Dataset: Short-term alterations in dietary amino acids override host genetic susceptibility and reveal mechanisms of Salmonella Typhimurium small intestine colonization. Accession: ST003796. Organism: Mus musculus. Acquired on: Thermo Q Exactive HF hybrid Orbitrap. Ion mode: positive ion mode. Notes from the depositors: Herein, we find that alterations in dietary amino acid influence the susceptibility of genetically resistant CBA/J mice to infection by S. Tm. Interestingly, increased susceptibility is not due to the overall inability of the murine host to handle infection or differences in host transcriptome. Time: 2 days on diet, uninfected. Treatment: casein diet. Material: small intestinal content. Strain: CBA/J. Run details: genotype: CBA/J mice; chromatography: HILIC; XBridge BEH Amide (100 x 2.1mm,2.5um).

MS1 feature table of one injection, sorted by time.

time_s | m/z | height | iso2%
601 | 563.7960 | 6.3e5 | -
603 | 572.3147 | 7.0e5 | -
603 | 349.2080 | 1.7e6 | -
603 | 779.0842 | 8.4e5 | -
603 | 757.3853 | 1.1e6 | -
604 | 303.1774 | 3.0e6 | -
604 | 488.2573 | 1.5e6 | -
604 | 431.2360 | 9.4e5 | -
604 | 459.2559 | 5.5e5 | -
604 | 321.7057 | 6.0e5 | -
604 | 351.1641 | 1.1e6 | -
604 | 701.3209 | 7.6e5 | -
605 | 390.2092 | 2.8e6 | -
605 | 377.2029 | 2.9e6 | -
605 | 147.1128 | 3.4e6 | -
605 | 487.2145 | 1.4e6 | -
605 | 360.1987 | 3.7e6 | -
605 | 290.1457 | 2.2e6 | -
605 | 194.6496 | 2.1e6 | -
606 | 401.0606 | 1.4e6 | -
606 | 397.2556 | 7.5e5 | -
607 | 346.2083 | 2.7e6 | -
607 | 678.3419 | 9.7e5 | 11
607 | 362.2031 | 1.8e6 | -
607 | 341.1566 | 9.0e5 | -
608 | 391.1933 | 1.8e6 | -
608 | 347.1672 | 1.6e6 | -
608 | 360.1763 | 3.3e6 | -
608 | 335.0735 | 9.7e5 | -
609 | 262.1398 | 2.6e6 | -
609 | 616.3410 | 6.0e5 | -
609 | 74.0964 | 3.0e6 | -
609 | 585.2879 | 7.1e5 | -
609 | 778.0564 | 6.1e5 | -
609 | 344.1563 | 5.4e5 | -
610 | 291.1297 | 8.9e5 | -
611 | 539.3300 | 2.3e6 | 4
611 | 404.2138 | 2.1e6 | -
611 | 319.1723 | 1.4e6 | -
611 | 459.3287 | 7.4e5 | -
611 | 447.2560 | 6.8e5 | -
611 | 403.2298 | 7.7e5 | -
612 | 389.2141 | 3.4e6 | -
612 | 391.2261 | 9.8e5 | -
612 | 745.3986 | 8.7e5 | -
612 | 438.7245 | 1.0e6 | -
612 | 336.2133 | 1.0e6 | -
612 | 373.2030 | 8.2e5 | -
612 | 406.2294 | 5.6e5 | -
613 | 534.2881 | 1.6e6 | -
613 | 489.1145 | 6.5e5 | -
613 | 876.4416 | 7.6e5 | -
613 | 494.7332 | 1.2e6 | -
613 | 265.6866 | 8.3e5 | -
613 | 497.7692 | 8.0e5 | -
613 | 273.1738 | 6.2e5 | -
614 | 595.3245 | 2.2e6 | -
614 | 530.3660 | 8.7e5 | -
614 | 251.1601 | 2.3e6 | -
615 | 393.7213 | 1.2e6 | -
615 | 289.1617 | 1.8e6 | -
615 | 346.1831 | 7.2e5 | -
615 | 385.2247 | 7.1e5 | -
615 | 348.1875 | 5.7e5 | -
615 | 604.3046 | 1.0e6 | -
616 | 583.2956 | 7.4e5 | -
616 | 372.1512 | 5.6e5 | -
616 | 554.8270 | 6.0e5 | -
616 | 526.2982 | 5.5e5 | -
616 | 383.2398 | 1.9e6 | -
616 | 326.1859 | 7.8e5 | -
617 | 390.1980 | 1.7e6 | -
617 | 411.2460 | 9.0e5 | -
617 | 363.1871 | 2.9e6 | -
617 | 279.6770 | 2.3e6 | -
617 | 447.2196 | 1.1e6 | -
618 | 418.2041 | 7.0e5 | -
618 | 741.9040 | 1.5e6 | -
618 | 319.1610 | 2.7e6 | -
618 | 376.2187 | 1.7e6 | -
618 | 251.1661 | 8.0e5 | -
618 | 572.2419 | 7.3e5 | -
618 | 420.2086 | 5.5e5 | -
618 | 252.1631 | 5.3e5 | -
619 | 74.0964 | 3.1e6 | -
619 | 742.4055 | 1.1e6 | -
619 | 632.3609 | 7.3e5 | -
619 | 402.2820 | 6.8e5 | -
619 | 291.1661 | 3.7e6 | -
619 | 335.1922 | 2.2e6 | -
619 | 316.6841 | 1.7e6 | -
619 | 599.7643 | 1.7e6 | -
619 | 433.2403 | 1.3e6 | -
619 | 796.3465 | 7.7e5 | -
619 | 517.3343 | 5.8e5 | -
620 | 475.2257 | 2.5e6 | -
620 | 388.2914 | 8.4e5 | -
620 | 259.1708 | 5.5e5 | -
621 | 376.1824 | 9.6e5 | 11
621 | 287.1769 | 7.0e5 | -
621 | 309.1569 | 6.0e5 | -
621 | 748.2925 | 5.7e5 | -
621 | 846.3078 | 9.3e5 | 12
621 | 371.1671 | 8.3e5 | -
621 | 449.2351 | 1.1e6 | -
621 | 377.1777 | 6.4e5 | -
621 | 392.2136 | 5.6e5 | -
622 | 380.2087 | 1.3e6 | -
622 | 318.1770 | 2.3e6 | -
623 | 184.0734 | 3.0e6 | -
624 | 351.2061 | 1.2e6 | -
624 | 464.7353 | 1.8e6 | -
624 | 315.6876 | 1.1e6 | -
624 | 522.2911 | 1.1e6 | -
625 | 440.7590 | 8.2e5 | -
626 | 404.1886 | 7.9e5 | -
626 | 377.1668 | 6.5e5 | -
626 | 310.1632 | 7.5e5 | -
627 | 473.1989 | 6.1e5 | -
627 | 505.2614 | 1.1e6 | 7
627 | 332.1926 | 8.8e5 | -
627 | 156.0768 | 8.5e5 | -
627 | 187.6417 | 7.2e5 | -
628 | 175.1190 | 3.1e6 | -
628 | 349.1715 | 8.0e5 | -
628 | 406.1930 | 6.5e5 | -
628 | 310.1632 | 8.7e5 | -
629 | 374.2759 | 1.1e6 | -
630 | 310.1633 | 1.2e6 | -
630 | 309.1546 | 1.4e6 | -
630 | 389.2139 | 7.7e5 | -
630 | 539.7855 | 7.1e5 | -
630 | 630.3025 | 6.4e5 | -
630 | 649.8744 | 6.0e5 | -
631 | 503.3186 | 1.2e6 | -
631 | 321.1767 | 1.2e6 | 7
631 | 128.0192 | 1.1e6 | -
631 | 693.8306 | 6.7e5 | -
631 | 252.1630 | 2.6e6 | -
632 | 298.0525 | 3.2e6 | -
632 | 331.1348 | 2.4e6 | -
632 | 128.0192 | 1.3e6 | 17
632 | 419.2246 | 6.1e5 | -
632 | 114.0035 | 5.9e5 | 15
632 | 616.3177 | 2.6e6 | -
632 | 152.0361 | 9.1e5 | -
632 | 155.0301 | 8.7e5 | 18
632 | 169.0458 | 7.0e5 | 20
632 | 309.1515 | 6.3e5 | -
633 | 128.0192 | 1.2e6 | -
633 | 606.8381 | 6.5e5 | -
634 | 450.2506 | 8.6e5 | -
634 | 552.2873 | 8.3e5 | -
635 | 513.2051 | 6.8e5 | -
635 | 348.1875 | 1.3e6 | -
635 | 310.1632 | 1.4e6 | -
635 | 323.1928 | 6.5e5 | -
635 | 318.1768 | 7.2e5 | -
636 | 291.1549 | 3.2e6 | -
636 | 481.9234 | 7.4e5 | -
636 | 867.8742 | 7.3e5 | -
637 | 311.1692 | 2.5e6 | -
637 | 77.2898 | 1.3e6 | -
637 | 375.1984 | 6.8e5 | -
638 | 273.1443 | 2.2e6 | -
638 | 309.1569 | 1.7e6 | -
638 | 310.1632 | 1.6e6 | -
638 | 365.2093 | 9.8e5 | -
638 | 436.7452 | 8.4e5 | -
638 | 237.1507 | 5.8e5 | -
638 | 293.1355 | 3.8e6 | -
638 | 331.1473 | 2.3e6 | -
638 | 572.3764 | 7.7e5 | -
638 | 617.3235 | 2.0e6 | 6
638 | 437.7462 | 6.4e5 | -
639 | 77.2898 | 1.3e6 | -
639 | 918.3978 | 7.9e5 | -
639 | 797.4270 | 6.6e5 | -
639 | 797.9285 | 6.6e5 | -
640 | 479.7915 | 2.8e6 | -
640 | 364.2025 | 1.3e6 | -
640 | 477.7648 | 9.8e5 | -
640 | 918.8994 | 7.2e5 | -
640 | 319.6843 | 6.0e5 | -
640 | 294.1388 | 5.4e5 | -
640 | 218.1863 | 8.4e5 | -
640 | 638.3617 | 6.5e5 | -
640 | 943.5565 | 5.9e5 | -
641 | 509.2830 | 5.8e5 | -
641 | 584.8012 | 4.0e6 | -
641 | 483.2730 | 5.4e5 | -
641 | 422.2243 | 1.0e6 | -
641 | 564.7880 | 1.0e6 | -
642 | 156.5926 | 3.1e6 | -
642 | 214.6400 | 1.1e6 | -
642 | 516.3252 | 9.4e5 | -
643 | 258.6663 | 9.8e5 | -
643 | 286.6918 | 8.3e5 | -
643 | 74.0964 | 3.0e6 | -
643 | 445.3131 | 6.1e5 | -
643 | 564.7276 | 7.7e5 | -
643 | 658.3121 | 5.8e5 | -
644 | 410.2131 | 2.3e6 | -
644 | 156.0768 | 9.0e5 | -
644 | 762.8241 | 8.0e5 | -
644 | 329.2000 | 5.6e5 | -
644 | 156.5927 | 3.6e6 | -
645 | 534.2517 | 1.1e6 | -
645 | 439.2114 | 1.1e6 | -
645 | 604.2878 | 6.2e5 | -
647 | 517.3092 | 1.1e6 | -
647 | 385.1463 | 8.0e5 | -
647 | 364.1725 | 5.5e5 | -
647 | 259.1583 | 3.2e6 | -
648 | 200.6370 | 1.1e6 | -
648 | 465.2743 | 3.8e6 | -
648 | 741.3030 | 1.4e6 | -
648 | 156.0768 | 1.0e6 | -
648 | 667.2287 | 2.6e6 | 8
648 | 400.2665 | 2.2e6 | -
649 | 1008.3606 | 6.1e5 | -
649 | 146.1652 | 2.1e6 | -
650 | 596.2771 | 3.1e6 | -
650 | 689.2106 | 1.0e6 | -
650 | 394.1832 | 9.0e5 | -
651 | 503.3186 | 5.6e5 | -
651 | 142.5896 | 7.5e5 | -
652 | 597.2807 | 7.3e5 | -
652 | 487.2875 | 7.0e5 | -
653 | 493.2928 | 1.3e6 | -
653 | 480.2795 | 7.9e5 | -
653 | 486.2850 | 2.1e6 | -
654 | 146.1652 | 3.3e6 | -
654 | 186.6339 | 1.0e6 | -
654 | 486.7867 | 1.0e6 | -
655 | 828.4203 | 1.2e6 | 9
655 | 776.8213 | 3.4e6 | -
655 | 513.7642 | 7.9e5 | -
656 | 355.2085 | 2.9e6 | -
656 | 437.2240 | 3.3e6 | -
656 | 429.2817 | 1.5e6 | -
656 | 443.2973 | 1.2e6 | -
656 | 222.1524 | 6.0e5 | -
657 | 424.2115 | 5.7e5 | -
657 | 366.1869 | 6.2e5 | -
658 | 423.2082 | 3.0e6 | -
658 | 514.3346 | 6.9e5 | -
658 | 237.1577 | 1.2e6 | -
658 | 473.3080 | 2.1e6 | 3
659 | 74.0963 | 2.8e6 | -
659 | 691.7688 | 6.8e5 | -
659 | 166.1137 | 2.3e6 | -
659 | 146.1652 | 3.1e6 | -
660 | 331.2197 | 1.0e6 | -
661 | 524.2560 | 1.2e6 | -
662 | 118.0861 | 8.5e5 | -
662 | 396.1974 | 5.9e5 | -
662 | 143.5973 | 6.0e5 | -
662 | 479.2771 | 5.7e5 | -
663 | 385.2190 | 1.3e6 | -
664 | 413.2135 | 1.3e6 | -
664 | 404.2612 | 5.9e5 | -
664 | 346.2446 | 1.9e6 | -
664 | 784.6965 | 5.7e5 | -
665 | 432.2562 | 5.8e5 | -
666 | 412.2300 | 1.1e6 | -
666 | 152.1106 | 1.2e6 | -
667 | 727.2873 | 3.8e6 | -
667 | 568.2709 | 6.5e5 | -
667 | 605.3612 | 6.4e5 | -
667 | 689.3575 | 6.1e5 | -
667 | 310.1921 | 3.4e6 | -
667 | 619.3769 | 6.3e5 | 7
667 | 304.2170 | 1.5e6 | -
668 | 417.2816 | 6.0e5 | -
668 | 341.1930 | 2.1e6 | -
669 | 146.1652 | 2.0e6 | -
669 | 118.0861 | 8.7e5 | -
670 | 404.2502 | 1.7e6 | 2
670 | 392.6881 | 1.0e6 | -
670 | 422.7477 | 6.4e5 | -
671 | 146.1652 | 2.0e6 | -
671 | 324.5211 | 5.8e5 | -
672 | 125.9862 | 2.2e6 | -
672 | 556.1376 | 1.5e6 | 8
672 | 629.2705 | 7.8e5 | -
672 | 628.2669 | 3.0e6 | -
672 | 146.1652 | 1.8e6 | -
673 | 74.0964 | 2.7e6 | -
673 | 349.6698 | 6.7e5 | -
673 | 167.0128 | 1.8e6 | -
674 | 827.3453 | 1.3e6 | -
675 | 167.0128 | 2.5e6 | -
675 | 486.3033 | 1.6e6 | -
676 | 146.1652 | 1.6e6 | -
676 | 243.6554 | 1.3e6 | -
676 | 429.7375 | 1.0e6 | -
677 | 167.0129 | 2.7e6 | -
677 | 84.9601 | 2.5e6 | -
677 | 143.9969 | 8.3e5 | -
677 | 360.2352 | 7.5e5 | -
677 | 398.2145 | 1.0e6 | -
680 | 118.0861 | 8.6e5 | -
680 | 332.2291 | 2.5e6 | -
681 | 509.1653 | 1.2e6 | -
681 | 389.2505 | 1.3e6 | -
681 | 146.1652 | 1.3e6 | -
682 | 446.2720 | 6.0e5 | -
682 | 74.0964 | 2.7e6 | -
683 | 74.0964 | 2.8e6 | -
683 | 167.0129 | 1.9e6 | -
684 | 433.7680 | 5.9e5 | -
684 | 118.0862 | 9.2e5 | -
684 | 777.8111 | 1.3e6 | -
684 | 433.2664 | 1.4e6 | -
685 | 125.9863 | 3.3e6 | -
685 | 426.2584 | 2.7e6 | -
685 | 840.3351 | 8.7e5 | -
686 | 390.2458 | 5.5e5 | -
687 | 840.8367 | 6.8e5 | -
688 | 74.0964 | 2.5e6 | -
691 | 74.0964 | 2.5e6 | -
692 | 419.2612 | 2.8e6 | -
692 | 210.1344 | 6.8e5 | -
692 | 324.1933 | 5.5e5 | -
693 | 947.8805 | 1.2e6 | -
693 | 741.8010 | 2.0e6 | -
693 | 125.9862 | 1.7e6 | -
693 | 156.0769 | 5.6e5 | -
694 | 600.2610 | 8.2e5 | -
694 | 419.2511 | 1.4e6 | -
694 | 601.2940 | 9.2e5 | 6
694 | 301.1507 | 7.3e5 | -
695 | 118.0862 | 8.4e5 | -
696 | 912.3619 | 1.6e6 | -
696 | 585.2614 | 9.5e5 | -
699 | 74.0964 | 2.4e6 | -
699 | 74.0964 | 2.4e6 | -
700 | 125.9863 | 1.1e6 | -
701 | 74.0964 | 2.1e6 | -
703 | 446.2245 | 3.2e6 | 3
703 | 125.9863 | 1.0e6 | -
703 | 118.0862 | 8.1e5 | -
703 | 175.1191 | 6.4e5 | -
703 | 652.3265 | 5.4e5 | -
705 | 74.0964 | 2.2e6 | -
705 | 118.0862 | 8.0e5 | -
707 | 175.1191 | 6.0e5 | -
709 | 175.1191 | 6.2e5 | -
709 | 118.0862 | 7.8e5 | -
710 | 125.9863 | 8.3e5 | -
710 | 74.0964 | 2.3e6 | -
712 | 74.0964 | 2.2e6 | -
712 | 74.0964 | 2.4e6 | -
712 | 175.1191 | 7.3e5 | -
713 | 118.0862 | 8.2e5 | -
714 | 74.0964 | 2.4e6 | -
714 | 175.1191 | 6.4e5 | -
716 | 118.0862 | 7.8e5 | -
716 | 125.9863 | 7.3e5 | -
716 | 175.1191 | 6.2e5 | -
717 | 74.0964 | 2.3e6 | -
718 | 125.9863 | 6.9e5 | -
718 | 118.0862 | 8.2e5 | -
718 | 175.1191 | 5.8e5 | -
719 | 741.2908 | 9.4e5 | -
720 | 74.0964 | 2.3e6 | -
721 | 175.1191 | 5.6e5 | -
721 | 74.0964 | 2.4e6 | -
724 | 74.0964 | 2.2e6 | -
725 | 125.9863 | 6.5e5 | -
726 | 118.0862 | 8.1e5 | -
726 | 175.1191 | 6.9e5 | -
727 | 74.0964 | 2.3e6 | -
728 | 175.1191 | 3.2e6 | -
728 | 147.1129 | 7.4e5 | -
729 | 118.0862 | 8.6e5 | -
730 | 74.0964 | 2.4e6 | -
731 | 74.0964 | 2.2e6 | -
733 | 74.0964 | 2.4e6 | -
733 | 118.0862 | 8.4e5 | -
733 | 125.9863 | 5.8e5 | -
734 | 74.0964 | 2.4e6 | -
736 | 74.0964 | 2.3e6 | -
738 | 74.0964 | 2.2e6 | -
739 | 118.0862 | 8.1e5 | -
741 | 74.0964 | 2.3e6 | -
741 | 175.1191 | 6.7e5 | -
742 | 918.3292 | 1.2e6 | -
742 | 74.0964 | 2.4e6 | -
743 | 175.1190 | 7.7e5 | -
743 | 118.0862 | 8.7e5 | -
745 | 175.1190 | 6.6e5 | -
745 | 74.0964 | 2.3e6 | -
745 | 162.0761 | 5.4e5 | -
747 | 74.0964 | 2.4e6 | -
747 | 118.0861 | 8.7e5 | -
750 | 74.0964 | 2.2e6 | -
751 | 162.0761 | 5.4e5 | -
752 | 74.0964 | 2.3e6 | -
